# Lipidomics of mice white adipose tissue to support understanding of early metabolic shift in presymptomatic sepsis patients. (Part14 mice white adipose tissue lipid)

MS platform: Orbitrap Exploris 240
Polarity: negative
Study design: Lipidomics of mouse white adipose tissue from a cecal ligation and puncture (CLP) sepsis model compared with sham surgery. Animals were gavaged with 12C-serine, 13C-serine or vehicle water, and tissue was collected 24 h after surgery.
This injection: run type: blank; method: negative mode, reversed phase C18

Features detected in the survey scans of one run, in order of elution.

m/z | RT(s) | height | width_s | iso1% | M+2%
705.821 | 1101 | 2.4e4 | 15 | - | -
501.860 | 1101 | 2.2e4 | 16 | - | -
366.904 | 1101 | 2.6e4 | 5 | - | -
506.861 | 1101 | 2.2e4 | 14 | - | -
552.822 | 1102 | 3.3e4 | 26 | - | -
727.813 | 1102 | 2.7e4 | 11 | - | -
841.797 | 1102 | 2.5e4 | 7 | - | -
716.841 | 1102 | 2.3e4 | 11 | - | -
419.319 | 1102 | 2.3e4 | 14 | - | -
597.857 | 1102 | 2.3e4 | 8 | - | -
576.174 | 1103 | 2.8e4 | 9 | - | -
383.865 | 1103 | 2.7e4 | 22 | - | -
521.854 | 1103 | 2.7e4 | 22 | - | -
634.890 | 1103 | 2.6e4 | 7 | - | -
747.806 | 1103 | 2.5e4 | 7 | - | -
271.228 | 1103 | 2.4e4 | 30 | - | -
563.836 | 1103 | 2.3e4 | 7 | - | -
773.810 | 1103 | 2.3e4 | 7 | - | -
517.112 | 1103 | 2.3e4 | 16 | - | -
422.230 | 1103 | 3.6e4 | 109 | - | -
721.801 | 1103 | 3.4e4 | 10 | - | -
525.144 | 1103 | 2.6e4 | 7 | - | -
620.810 | 1103 | 2.5e4 | 21 | - | -
576.864 | 1104 | 2.8e4 | 36 | - | -
769.797 | 1104 | 2.5e4 | 9 | - | -
466.161 | 1105 | 2.5e4 | 30 | - | -
266.968 | 1106 | 3.7e4 | 21 | - | -
390.880 | 1107 | 2.3e4 | 12 | - | -
638.825 | 1108 | 2.8e4 | 30 | - | -
705.822 | 1108 | 2.5e4 | 11 | - | -
543.846 | 1108 | 2.3e4 | 18 | - | -
264.934 | 1108 | 2.2e4 | 12 | - | -
331.979 | 1109 | 2.5e4 | 36 | - | -
850.819 | 1109 | 2.3e4 | 6 | - | -
322.872 | 1110 | 2.2e4 | 26 | - | -
720.790 | 1111 | 2.4e4 | 9 | - | -
221.903 | 1112 | 2.9e4 | 38 | - | -
639.856 | 1112 | 2.5e4 | 6 | - | -
666.060 | 1112 | 2.4e4 | 13 | - | -
353.200 | 1113 | 3.2e4 | 39 | - | -
